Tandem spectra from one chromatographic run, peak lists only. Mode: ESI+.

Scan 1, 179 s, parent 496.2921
n & mass & rel. int. \\
1 & 133.709 & 5 \\
2 & 496.292 & 100 \\

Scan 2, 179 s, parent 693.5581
n & mass & rel. int. \\
1 & 407.326 & 1 \\
2 & 472.798 & 1 \\
3 & 693.562 & 100 \\

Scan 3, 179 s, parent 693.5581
n & mass & rel. int. \\
1 & 87.917 & 1 \\
2 & 151.034 & 1 \\
3 & 311.294 & 1 \\
4 & 330.018 & 1 \\
5 & 505.370 & 1 \\
6 & 589.541 & 1 \\
7 & 693.563 & 100 \\

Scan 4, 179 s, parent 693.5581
n & mass & rel. int. \\
1 & 58.073 & 2 \\
2 & 95.083 & 2 \\
3 & 99.079 & 1 \\
4 & 139.108 & 5 \\
5 & 284.801 & 1 \\
6 & 307.069 & 1 \\
7 & 311.290 & 3 \\
8 & 540.325 & 3 \\
9 & 548.379 & 3 \\
10 & 582.165 & 2 \\
11 & 590.376 & 2 \\
12 & 660.470 & 1 \\
13 & 691.575 & 2 \\
14 & 693.563 & 100 \\

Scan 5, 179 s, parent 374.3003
n & mass & rel. int. \\
1 & 179.129 & 1 \\
2 & 274.533 & 5 \\
3 & 374.303 & 100 \\

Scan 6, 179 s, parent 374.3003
n & mass & rel. int. \\
1 & 259.173 & 8 \\
2 & 374.301 & 100 \\

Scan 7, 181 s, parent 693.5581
n & mass & rel. int. \\
1 & 57.034 & 2 \\
2 & 87.041 & 3 \\
3 & 111.043 & 1 \\
4 & 117.088 & 3 \\
5 & 175.134 & 1 \\
6 & 219.179 & 2 \\
7 & 311.306 & 2 \\
8 & 312.297 & 4 \\
9 & 347.237 & 2 \\
10 & 385.386 & 2 \\
11 & 505.330 & 2 \\
12 & 506.257 & 3 \\
13 & 678.307 & 2 \\
14 & 693.564 & 100 \\

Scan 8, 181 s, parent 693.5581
n & mass & rel. int. \\
1 & 73.044 & 7 \\
2 & 98.104 & 5 \\
3 & 265.240 & 6 \\
4 & 311.293 & 11 \\
5 & 312.285 & 3 \\
6 & 325.148 & 7 \\
7 & 369.140 & 4 \\
8 & 395.231 & 3 \\
9 & 409.295 & 4 \\
10 & 437.202 & 3 \\
11 & 441.314 & 3 \\
12 & 486.338 & 3 \\
13 & 620.414 & 4 \\
14 & 693.563 & 100 \\

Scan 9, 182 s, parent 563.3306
n & mass & rel. int. \\
1 & 133.067 & 100 \\
2 & 157.120 & 61 \\
3 & 166.049 & 39 \\
4 & 277.082 & 54 \\
5 & 286.280 & 50 \\
6 & 309.232 & 47 \\
7 & 311.294 & 44 \\
8 & 326.345 & 45 \\
9 & 349.227 & 44 \\
10 & 356.775 & 41 \\
11 & 408.315 & 43 \\
12 & 458.843 & 50 \\
13 & 479.279 & 41 \\
14 & 531.226 & 59 \\

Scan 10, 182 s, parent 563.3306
n & mass & rel. int. \\
1 & 71.084 & 30 \\
2 & 133.090 & 24 \\
3 & 139.083 & 31 \\
4 & 141.160 & 44 \\
5 & 157.121 & 25 \\
6 & 171.135 & 24 \\
7 & 214.177 & 32 \\
8 & 226.941 & 25 \\
9 & 283.288 & 28 \\
10 & 299.294 & 24 \\
11 & 300.308 & 27 \\
12 & 310.303 & 51 \\
13 & 529.274 & 27 \\
14 & 563.334 & 100 \\

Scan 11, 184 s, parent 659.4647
n & mass & rel. int. \\
1 & 249.100 & 9 \\
2 & 435.232 & 16 \\
3 & 537.216 & 4 \\
4 & 562.427 & 4 \\
5 & 581.371 & 5 \\
6 & 614.314 & 4 \\
7 & 615.199 & 5 \\
8 & 615.516 & 2 \\
9 & 659.468 & 100 \\

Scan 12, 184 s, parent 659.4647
n & mass & rel. int. \\
1 & 81.067 & 7 \\
2 & 109.099 & 17 \\
3 & 140.063 & 12 \\
4 & 187.105 & 10 \\
5 & 240.263 & 8 \\
6 & 267.112 & 13 \\
7 & 318.058 & 9 \\
8 & 384.279 & 8 \\
9 & 435.233 & 100 \\
10 & 495.270 & 9 \\
11 & 546.349 & 7 \\
12 & 551.321 & 8 \\
13 & 599.409 & 7 \\
14 & 659.460 & 33 \\

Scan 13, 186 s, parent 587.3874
n & mass & rel. int. \\
1 & 101.099 & 21 \\
2 & 450.998 & 33 \\
3 & 572.460 & 15 \\
4 & 585.237 & 3 \\
5 & 587.394 & 100 \\

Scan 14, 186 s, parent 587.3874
n & mass & rel. int. \\
1 & 57.032 & 73 \\
2 & 153.050 & 16 \\
3 & 154.087 & 44 \\
4 & 311.282 & 16 \\
5 & 413.332 & 30 \\
6 & 491.281 & 22 \\
7 & 522.268 & 45 \\
8 & 542.573 & 57 \\
9 & 562.460 & 29 \\
10 & 587.389 & 100 \\

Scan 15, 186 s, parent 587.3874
n & mass & rel. int. \\
1 & 86.058 & 100 \\
2 & 163.140 & 40 \\
3 & 181.079 & 30 \\
4 & 213.828 & 17 \\
5 & 281.050 & 40 \\
6 & 290.195 & 73 \\
7 & 294.115 & 47 \\
8 & 307.317 & 38 \\
9 & 369.179 & 18 \\
10 & 446.404 & 48 \\
11 & 533.358 & 72 \\

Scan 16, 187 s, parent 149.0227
n & mass & rel. int. \\
1 & 93.038 & 100 \\
2 & 121.033 & 79 \\
3 & 121.130 & 14 \\
4 & 122.034 & 15 \\

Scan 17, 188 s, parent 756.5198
n & mass & rel. int. \\
1 & 135.089 & 12 \\
2 & 165.098 & 7 \\
3 & 265.185 & 13 \\
4 & 405.278 & 2 \\
5 & 421.263 & 2 \\
6 & 431.097 & 1 \\
7 & 529.360 & 5 \\
8 & 602.516 & 5 \\
9 & 635.438 & 2 \\
10 & 672.402 & 4 \\
11 & 677.440 & 9 \\
12 & 689.473 & 7 \\
13 & 756.525 & 100 \\

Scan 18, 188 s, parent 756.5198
n & mass & rel. int. \\
1 & 81.036 & 34 \\
2 & 117.093 & 57 \\
3 & 132.109 & 38 \\
4 & 247.173 & 24 \\
5 & 422.303 & 39 \\
6 & 429.306 & 25 \\
7 & 447.309 & 49 \\
8 & 463.296 & 31 \\
9 & 508.497 & 93 \\
10 & 671.440 & 100 \\
11 & 673.421 & 49 \\
12 & 689.458 & 78 \\
13 & 691.468 & 32 \\
14 & 756.528 & 88 \\

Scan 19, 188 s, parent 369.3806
n & mass & rel. int. \\
1 & 86.105 & 3 \\
2 & 324.329 & 100 \\
3 & 325.336 & 20 \\
4 & 326.343 & 2 \\

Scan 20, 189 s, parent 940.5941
n & mass & rel. int. \\
1 & 624.333 & 3 \\
2 & 830.446 & 3 \\
3 & 935.542 & 1 \\
4 & 936.122 & 1 \\
5 & 940.597 & 100 \\

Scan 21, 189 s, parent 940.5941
n & mass & rel. int. \\
1 & 309.285 & 1 \\
2 & 515.289 & 2 \\
3 & 658.455 & 6 \\
4 & 886.391 & 1 \\
5 & 933.851 & 2 \\
6 & 934.516 & 3 \\
7 & 935.013 & 3 \\
8 & 940.596 & 100 \\

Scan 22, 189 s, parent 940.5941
n & mass & rel. int. \\
1 & 89.057 & 3 \\
2 & 115.069 & 10 \\
3 & 168.096 & 3 \\
4 & 220.182 & 2 \\
5 & 242.280 & 5 \\
6 & 243.284 & 2 \\
7 & 284.254 & 1 \\
8 & 562.339 & 13 \\
9 & 599.516 & 1 \\
10 & 643.535 & 1 \\
11 & 657.455 & 9 \\
12 & 657.567 & 4 \\
13 & 658.476 & 13 \\
14 & 940.598 & 100 \\

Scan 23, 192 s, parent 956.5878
n & mass & rel. int. \\
1 & 413.902 & 7 \\
2 & 432.437 & 2 \\
3 & 738.242 & 4 \\
4 & 792.488 & 3 \\
5 & 798.613 & 3 \\
6 & 942.643 & 4 \\
7 & 956.586 & 100 \\

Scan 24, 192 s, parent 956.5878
n & mass & rel. int. \\
1 & 131.068 & 7 \\
2 & 220.183 & 5 \\
3 & 652.620 & 3 \\
4 & 729.583 & 5 \\
5 & 874.556 & 6 \\
6 & 950.994 & 1 \\
7 & 956.588 & 100 \\

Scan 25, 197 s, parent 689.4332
n & mass & rel. int. \\
1 & 57.071 & 3 \\
2 & 112.037 & 5 \\
3 & 271.271 & 3 \\
4 & 272.202 & 5 \\
5 & 294.205 & 8 \\
6 & 308.730 & 3 \\
7 & 323.232 & 5 \\
8 & 381.384 & 2 \\
9 & 396.234 & 4 \\
10 & 523.391 & 2 \\
11 & 634.681 & 4 \\
12 & 652.548 & 4 \\
13 & 679.471 & 2 \\
14 & 689.439 & 100 \\

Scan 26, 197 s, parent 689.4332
n & mass & rel. int. \\
1 & 69.068 & 4 \\
2 & 76.073 & 8 \\
3 & 111.112 & 5 \\
4 & 166.086 & 15 \\
5 & 262.149 & 6 \\
6 & 265.164 & 5 \\
7 & 284.115 & 8 \\
8 & 294.204 & 5 \\
9 & 295.206 & 5 \\
10 & 301.217 & 10 \\
11 & 308.216 & 9 \\
12 & 341.299 & 6 \\
13 & 381.269 & 14 \\
14 & 689.441 & 100 \\

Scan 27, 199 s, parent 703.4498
n & mass & rel. int. \\
1 & 703.455 & 100 \\

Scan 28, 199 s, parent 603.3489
n & mass & rel. int. \\
1 & 61.903 & 2 \\
2 & 451.862 & 1 \\
3 & 463.289 & 2 \\
4 & 469.907 & 1 \\
5 & 587.314 & 2 \\
6 & 599.818 & 1 \\
7 & 601.119 & 1 \\
8 & 603.353 & 100 \\

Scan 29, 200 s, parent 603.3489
n & mass & rel. int. \\
1 & 83.048 & 51 \\
2 & 85.027 & 35 \\
3 & 125.097 & 24 \\
4 & 130.984 & 12 \\
5 & 155.087 & 64 \\
6 & 195.993 & 24 \\
7 & 207.170 & 24 \\
8 & 243.177 & 4 \\
9 & 265.172 & 19 \\
10 & 585.518 & 17 \\
11 & 587.597 & 8 \\
12 & 603.345 & 100 \\

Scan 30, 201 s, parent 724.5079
n & mass & rel. int. \\
1 & 81.033 & 8 \\
2 & 119.086 & 27 \\
3 & 120.083 & 2 \\
4 & 319.739 & 6 \\
5 & 524.189 & 4 \\
6 & 542.888 & 6 \\
7 & 547.399 & 10 \\
8 & 562.370 & 4 \\
9 & 681.472 & 100 \\
10 & 681.914 & 3 \\
11 & 682.476 & 54 \\
12 & 683.012 & 2 \\
13 & 683.494 & 7 \\
14 & 724.510 & 59 \\

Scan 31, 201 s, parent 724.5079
n & mass & rel. int. \\
1 & 59.036 & 9 \\
2 & 60.083 & 8 \\
3 & 87.040 & 9 \\
4 & 111.043 & 7 \\
5 & 119.085 & 100 \\
6 & 120.089 & 27 \\
7 & 135.078 & 8 \\
8 & 358.312 & 6 \\
9 & 413.320 & 24 \\
10 & 489.899 & 11 \\
11 & 547.400 & 9 \\
12 & 681.470 & 62 \\
13 & 682.469 & 27 \\
14 & 683.470 & 11 \\

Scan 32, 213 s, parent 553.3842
n & mass & rel. int. \\
1 & 92.944 & 2 \\
2 & 157.125 & 14 \\
3 & 312.729 & 5 \\
4 & 313.183 & 2 \\
5 & 313.856 & 3 \\
6 & 323.197 & 17 \\
7 & 371.223 & 11 \\
8 & 372.095 & 5 \\
9 & 386.227 & 5 \\
10 & 486.909 & 9 \\
11 & 537.368 & 5 \\
12 & 537.398 & 4 \\
13 & 553.392 & 100 \\

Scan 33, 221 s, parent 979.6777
n & mass & rel. int. \\
1 & 101.095 & 4 \\
2 & 119.084 & 1 \\
3 & 157.101 & 5 \\
4 & 408.385 & 2 \\
5 & 695.411 & 13 \\
6 & 695.837 & 1 \\
7 & 696.405 & 3 \\
8 & 696.441 & 2 \\
9 & 820.633 & 1 \\
10 & 858.642 & 1 \\
11 & 973.670 & 1 \\
12 & 979.683 & 100 \\

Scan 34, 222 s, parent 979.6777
n & mass & rel. int. \\
1 & 293.988 & 2 \\
2 & 309.182 & 3 \\
3 & 330.239 & 2 \\
4 & 377.215 & 2 \\
5 & 695.408 & 32 \\
6 & 696.410 & 14 \\
7 & 697.424 & 3 \\
8 & 702.483 & 2 \\
9 & 713.420 & 3 \\
10 & 892.724 & 2 \\
11 & 956.626 & 2 \\
12 & 960.250 & 2 \\
13 & 977.125 & 2 \\
14 & 979.681 & 100 \\

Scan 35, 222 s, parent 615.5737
n & mass & rel. int. \\
1 & 95.049 & 1 \\
2 & 117.087 & 1 \\
3 & 173.129 & 1 \\
4 & 404.302 & 3 \\
5 & 487.405 & 1 \\
6 & 599.345 & 4 \\
7 & 611.652 & 1 \\
8 & 612.241 & 1 \\
9 & 615.578 & 100 \\

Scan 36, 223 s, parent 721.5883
n & mass & rel. int. \\
1 & 64.975 & 1 \\
2 & 239.204 & 2 \\
3 & 243.296 & 1 \\
4 & 384.808 & 1 \\
5 & 474.868 & 1 \\
6 & 503.133 & 1 \\
7 & 551.341 & 1 \\
8 & 705.465 & 1 \\
9 & 713.017 & 1 \\
10 & 716.002 & 1 \\
11 & 721.591 & 100 \\

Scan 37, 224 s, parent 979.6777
n & mass & rel. int. \\
1 & 115.068 & 4 \\
2 & 473.957 & 3 \\
3 & 695.432 & 5 \\
4 & 696.425 & 1 \\
5 & 713.422 & 1 \\
6 & 854.342 & 2 \\
7 & 977.911 & 1 \\
8 & 979.681 & 100 \\

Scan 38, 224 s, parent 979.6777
n & mass & rel. int. \\
1 & 87.044 & 9 \\
2 & 233.172 & 3 \\
3 & 242.275 & 7 \\
4 & 323.218 & 8 \\
5 & 371.114 & 1 \\
6 & 542.784 & 1 \\
7 & 694.387 & 3 \\
8 & 695.409 & 24 \\
9 & 696.403 & 2 \\
10 & 697.411 & 2 \\
11 & 713.404 & 4 \\
12 & 936.749 & 4 \\
13 & 974.257 & 1 \\
14 & 979.683 & 100 \\

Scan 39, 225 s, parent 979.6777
n & mass & rel. int. \\
1 & 57.031 & 5 \\
2 & 105.087 & 7 \\
3 & 107.967 & 6 \\
4 & 129.989 & 4 \\
5 & 163.068 & 5 \\
6 & 312.291 & 6 \\
7 & 506.332 & 4 \\
8 & 644.453 & 4 \\
9 & 695.409 & 100 \\
10 & 696.119 & 5 \\
11 & 696.414 & 34 \\
12 & 697.419 & 8 \\
13 & 713.406 & 7 \\
14 & 979.679 & 20 \\

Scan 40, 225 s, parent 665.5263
n & mass & rel. int. \\
1 & 57.070 & 8 \\
2 & 154.078 & 4 \\
3 & 310.159 & 4 \\
4 & 417.296 & 3 \\
5 & 442.212 & 4 \\
6 & 496.265 & 13 \\
7 & 497.265 & 10 \\
8 & 498.276 & 6 \\
9 & 552.327 & 10 \\
10 & 553.334 & 21 \\
11 & 608.383 & 15 \\
12 & 609.395 & 60 \\
13 & 610.397 & 11 \\
14 & 665.531 & 100 \\

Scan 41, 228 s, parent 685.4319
n & mass & rel. int. \\
1 & 685.437 & 100 \\
2 & 685.811 & 1 \\
3 & 685.887 & 1 \\

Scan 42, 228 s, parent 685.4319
n & mass & rel. int. \\
1 & 685.439 & 100 \\

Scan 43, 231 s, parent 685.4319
n & mass & rel. int. \\
1 & 521.888 & 1 \\
2 & 685.438 & 100 \\

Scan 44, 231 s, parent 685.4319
n & mass & rel. int. \\
1 & 681.148 & 1 \\
2 & 685.436 & 100 \\

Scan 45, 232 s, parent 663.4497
n & mass & rel. int. \\
1 & 57.070 & 16 \\
2 & 58.073 & 7 \\
3 & 327.074 & 14 \\
4 & 328.078 & 5 \\
5 & 383.142 & 20 \\
6 & 439.201 & 57 \\
7 & 440.205 & 25 \\
8 & 441.212 & 4 \\
9 & 495.262 & 100 \\
10 & 496.267 & 49 \\
11 & 497.269 & 6 \\
12 & 551.325 & 18 \\
13 & 552.332 & 9 \\
14 & 553.327 & 8 \\

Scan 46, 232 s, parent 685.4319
n & mass & rel. int. \\
1 & 685.438 & 100 \\
2 & 685.525 & 3 \\
3 & 685.623 & 1 \\
4 & 685.740 & 1 \\
5 & 685.812 & 1 \\
6 & 685.930 & 1 \\

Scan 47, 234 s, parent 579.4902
n & mass & rel. int. \\
1 & 409.236 & 1 \\
2 & 475.012 & 2 \\
3 & 576.289 & 1 \\
4 & 579.495 & 100 \\

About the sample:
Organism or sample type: Antarctic bacteria
Acquired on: Agilent QTOF
Study: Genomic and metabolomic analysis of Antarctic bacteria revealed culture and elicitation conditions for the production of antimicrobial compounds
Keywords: Metabolome, Antarctic, Bacteria
